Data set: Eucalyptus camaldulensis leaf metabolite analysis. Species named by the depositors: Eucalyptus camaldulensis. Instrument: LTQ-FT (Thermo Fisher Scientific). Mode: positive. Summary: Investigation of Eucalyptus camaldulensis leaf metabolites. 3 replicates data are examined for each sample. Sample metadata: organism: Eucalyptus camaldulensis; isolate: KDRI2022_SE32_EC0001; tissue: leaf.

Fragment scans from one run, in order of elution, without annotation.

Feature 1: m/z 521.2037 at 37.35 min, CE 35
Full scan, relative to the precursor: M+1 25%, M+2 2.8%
- up to 15%: 193.1385; 367.2695
- over 15%: 503.0255

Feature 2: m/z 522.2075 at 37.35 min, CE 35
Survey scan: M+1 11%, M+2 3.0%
- up to 15%: 367.1856; 370.3015
- over 15%: 504.0334

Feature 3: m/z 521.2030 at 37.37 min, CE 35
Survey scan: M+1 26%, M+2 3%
- up to 15%: 193.1630
- over 15%: 503.0470

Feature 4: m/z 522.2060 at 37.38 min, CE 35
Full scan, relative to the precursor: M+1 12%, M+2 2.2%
- up to 15%: 192.9927; 367.0996; 368.1132; 369.1089; 370.2480; 486.0463
- over 15%: 504.0524

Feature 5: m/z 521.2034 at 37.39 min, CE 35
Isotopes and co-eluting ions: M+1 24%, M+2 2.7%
- up to 15%: 193.0977; 367.2068; 369.2952
- over 15%: 502.9858

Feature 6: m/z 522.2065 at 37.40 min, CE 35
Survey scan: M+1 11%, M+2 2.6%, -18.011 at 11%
- up to 15%: 368.1869; 369.2570
- over 15%: 504.0314

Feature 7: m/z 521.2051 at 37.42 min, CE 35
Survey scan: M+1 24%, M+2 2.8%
- up to 15%: 193.1172; 367.2897; 369.2208
- over 15%: 503.0273

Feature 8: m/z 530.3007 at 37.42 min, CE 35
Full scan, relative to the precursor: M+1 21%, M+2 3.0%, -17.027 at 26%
- up to 15%: 167.1221; 275.3444; 293.1728; 328.2634; 349.3782; 350.2833; 367.2852; 368.3246; 440.9743; 476.3392; 477.1978; 499.3437; 500.4233; 511.7057
- over 15%: 311.2084; 328.9535; 347.0639; 494.8354; 512.8043

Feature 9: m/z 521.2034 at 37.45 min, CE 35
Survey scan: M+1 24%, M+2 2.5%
- up to 15%: 193.0395; 311.1248; 367.1672; 437.3101
- over 15%: 369.2276; 503.0311

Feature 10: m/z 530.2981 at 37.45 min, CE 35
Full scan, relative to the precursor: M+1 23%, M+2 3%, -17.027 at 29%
- up to 15%: 167.0969; 275.0856; 292.9799; 335.0942; 346.3014; 350.3738; 367.3681; 368.3430; 369.3187; 441.1955; 458.7541; 471.4031; 494.0092; 499.3942; 500.2642; 511.4943; 512.1147
- over 15%: 311.1125; 328.9035; 347.0148; 476.8576; 494.8707; 512.8215

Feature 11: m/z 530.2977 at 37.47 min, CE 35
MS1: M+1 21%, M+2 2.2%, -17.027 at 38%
- up to 15%: 275.1610; 293.0189; 346.2766; 367.1717; 368.3041; 369.2072; 441.2032; 458.3049; 475.7150; 476.3514; 493.9394; 500.3439; 511.4709
- over 15%: 311.0278; 328.9359; 346.9454; 477.1251; 494.8306; 512.6932

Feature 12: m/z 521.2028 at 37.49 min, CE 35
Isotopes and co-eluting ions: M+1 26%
- up to 15%: 359.4185; 437.3328
- over 15%: 367.1585; 369.2529; 503.1464

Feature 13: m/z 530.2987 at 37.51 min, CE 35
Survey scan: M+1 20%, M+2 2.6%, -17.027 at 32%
- up to 15%: 311.1728; 328.9753; 335.1531; 347.0457; 349.1815; 351.2007; 354.4069; 365.2739; 371.3484; 372.3864; 398.9319; 416.7044; 422.2551; 441.2343; 459.2423; 464.8885; 468.2469; 484.4207; 499.2744; 513.1898; 515.2684
- over 15%: 350.2138; 367.2108; 368.2872; 369.2805; 410.3373; 500.3115; 512.2477

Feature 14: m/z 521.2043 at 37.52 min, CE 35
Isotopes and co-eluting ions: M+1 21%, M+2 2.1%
- up to 15%: 437.2614; 503.2106
- over 15%: 367.1169; 369.1731

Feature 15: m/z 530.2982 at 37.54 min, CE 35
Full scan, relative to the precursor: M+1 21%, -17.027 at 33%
- up to 15%: 311.1565; 329.0223; 334.7733; 347.0578; 349.2928; 351.1648; 365.3376; 372.2703; 378.1270; 382.3122; 391.0509; 398.2061; 410.4191; 444.2018; 459.1511; 484.2435; 486.4409; 494.1243; 499.3583; 513.3631
- over 15%: 350.2738; 367.1365; 368.3778; 369.2718; 399.3022; 468.3788; 500.3341; 512.2540

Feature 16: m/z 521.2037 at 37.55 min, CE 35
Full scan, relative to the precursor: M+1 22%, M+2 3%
- up to 15%: 353.2117; 389.1519; 437.3239
- over 15%: 367.2048; 369.1659; 503.1933

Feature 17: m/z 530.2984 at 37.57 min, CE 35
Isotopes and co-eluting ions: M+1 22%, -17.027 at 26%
- up to 15%: 203.0833; 275.1675; 276.0614; 309.3629; 311.0894; 329.0106; 333.2542; 335.0585; 349.3665; 351.3634; 372.1124; 398.1926; 406.9939; 410.4127; 411.5052; 440.3344; 470.4630; 484.0319; 488.3030; 499.2523; 513.2209
- over 15%: 350.3235; 367.2355; 369.2197; 399.2108; 468.4109; 500.4296; 512.2593

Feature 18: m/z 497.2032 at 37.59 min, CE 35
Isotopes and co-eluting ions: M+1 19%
- up to 15%: 221.2228; 234.9991; 277.3436; 289.1463; 299.1582; 307.2026; 317.2190; 335.2239; 351.2015; 353.0681; 363.1679; 365.2725; 369.2237; 379.1719; 396.2943; 403.9152; 407.1892; 413.4804; 423.1537; 430.9971; 435.2469; 451.2079; 465.1017; 488.0648
- over 15%: 425.3322; 453.2090; 461.2133; 479.2572

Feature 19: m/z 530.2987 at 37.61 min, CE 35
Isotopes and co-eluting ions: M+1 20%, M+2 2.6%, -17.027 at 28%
- up to 15%: 275.2178; 311.0544; 321.0400; 329.0822; 335.0004; 351.3177; 372.3824; 397.1937; 398.0969; 403.7775; 410.4385; 440.4025; 472.1961; 482.3401; 484.2133; 486.3323; 499.1785; 501.4299; 502.4528; 513.3646
- over 15%: 350.3657; 367.2906; 368.3209; 369.1926; 399.1144; 468.3761; 500.3508; 512.3264

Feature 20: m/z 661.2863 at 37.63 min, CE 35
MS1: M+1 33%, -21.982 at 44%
- up to 15%: 261.1471; 315.2066; 368.1821; 369.3039; 375.2369; 424.2822; 442.2542; 477.1755; 538.2324; 571.2642; 575.1050; 590.2234; 617.2641; 629.2109; 643.2281
- over 15%: 333.1339; 367.1599; 423.2330; 441.2367; 589.2429

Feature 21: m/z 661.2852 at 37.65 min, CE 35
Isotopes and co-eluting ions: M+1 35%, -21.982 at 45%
- up to 15%: 261.1258; 315.2575; 369.2292; 375.2528; 405.1182; 424.1980; 442.2510; 477.3037; 538.0417; 571.2162; 590.3207; 617.3881; 643.0936
- over 15%: 333.2095; 367.2401; 423.1805; 441.2665; 589.2491

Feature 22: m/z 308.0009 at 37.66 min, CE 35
- up to 15%: 175.0783; 180.1458; 208.1023; 209.1102; 223.0641; 238.0938; 245.0534
- over 15%: 202.0018; 244.0623; 265.9711; 280.0182

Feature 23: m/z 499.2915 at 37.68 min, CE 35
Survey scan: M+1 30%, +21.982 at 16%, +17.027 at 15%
- up to 15%: 209.1154; 279.1380; 301.2209; 317.0757; 319.2582; 333.3304; 335.1045; 367.2818; 369.2186; 407.1445; 409.2013; 413.2135; 418.0941; 421.4609; 433.0954; 439.2286; 443.3738; 453.2412; 469.1452; 471.3078; 482.3112
- over 15%: 337.2940; 425.3744; 427.3079; 455.2706; 461.2258; 463.3035; 481.2572

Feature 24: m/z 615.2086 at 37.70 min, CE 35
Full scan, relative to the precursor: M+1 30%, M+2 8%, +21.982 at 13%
- up to 15%: 293.2683; 311.0795; 385.3079; 393.3594; 395.2250; 409.1958; 435.2009; 449.1185; 472.8186; 483.2135; 511.1360; 543.1610; 553.4932; 561.1475; 570.4382; 571.4471; 577.2605; 596.4014; 600.3432
- over 15%: 287.1357; 329.1654; 579.2590; 597.0984

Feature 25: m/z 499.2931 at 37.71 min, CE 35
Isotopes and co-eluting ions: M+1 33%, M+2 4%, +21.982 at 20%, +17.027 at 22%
- up to 15%: 251.0600; 300.0621; 301.1016; 309.2203; 317.0928; 319.2887; 333.1411; 335.1847; 336.7527; 357.2830; 371.3019; 373.2890; 379.1646; 385.2635; 387.3529; 413.1408; 421.2976; 441.3415; 447.8181; 453.2233; 489.9383
- over 15%: 337.3857; 425.2992; 427.1672; 455.2771; 461.2694; 463.2157; 481.2324

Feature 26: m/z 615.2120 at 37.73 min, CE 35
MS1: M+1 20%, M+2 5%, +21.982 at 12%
- up to 15%: 329.1393; 335.2902; 365.8456; 367.3773; 395.2410; 409.3403; 431.2500; 435.2424; 443.2794; 453.0989; 470.9127; 473.2247; 483.3785; 543.2987; 553.3199; 561.1639; 569.3035; 570.2667; 577.1245; 579.9923; 585.1509; 587.4674
- over 15%: 287.1679; 311.1958; 571.3198; 579.0738; 596.5856; 597.2436

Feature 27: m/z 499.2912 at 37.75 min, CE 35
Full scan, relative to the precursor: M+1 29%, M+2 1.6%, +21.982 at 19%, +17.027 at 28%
- up to 15%: 203.2527; 301.3085; 315.1100; 317.2131; 319.3522; 328.9644; 333.1774; 346.9961; 355.1643; 367.3147; 371.2478; 379.3403; 385.1898; 399.3941; 407.2118; 413.2713; 421.1855; 439.2151; 441.3923; 453.1934
- over 15%: 335.2487; 337.1727; 425.2679; 427.4314; 455.2585; 461.2229; 463.1925; 481.2265

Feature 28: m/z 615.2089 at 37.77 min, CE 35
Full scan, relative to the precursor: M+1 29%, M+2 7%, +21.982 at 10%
- up to 15%: 311.1544; 347.1337; 363.2955; 365.2980; 367.4326; 395.3081; 407.3263; 409.2348; 439.3090; 447.1896; 453.0873; 471.0529; 483.3314; 498.2852; 529.2875; 537.5896; 543.3539; 569.2737; 570.3594; 577.5534; 578.3483; 597.8363
- over 15%: 287.1520; 329.2967; 571.3565; 579.2340; 596.5479; 597.2250

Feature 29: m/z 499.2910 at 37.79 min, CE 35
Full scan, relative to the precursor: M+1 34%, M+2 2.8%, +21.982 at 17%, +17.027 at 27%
- up to 15%: 203.1422; 301.1533; 317.2071; 319.3364; 335.2082; 343.1716; 353.2621; 357.2150; 367.3337; 373.2560; 379.2836; 385.1951; 405.1819; 409.4393; 413.3260; 421.2292; 437.4630; 439.1061; 453.1967; 471.3054; 482.2543
- over 15%: 337.3448; 425.2464; 427.3336; 455.3668; 461.3203; 463.2963; 481.3215

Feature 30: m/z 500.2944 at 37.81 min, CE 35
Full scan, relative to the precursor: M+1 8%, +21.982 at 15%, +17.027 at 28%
- up to 15%: 244.9608; 274.0003; 309.2351; 320.7517; 327.3907; 335.1037; 336.2986; 338.1554; 348.0958; 360.7653; 367.3143; 372.3314; 394.7427; 397.3362; 426.1474; 428.2914; 446.7173; 456.3341; 458.1108; 469.1734; 470.1747; 473.3837; 483.2665
- over 15%: 351.1585; 459.2949; 462.2283; 464.2239; 482.2858
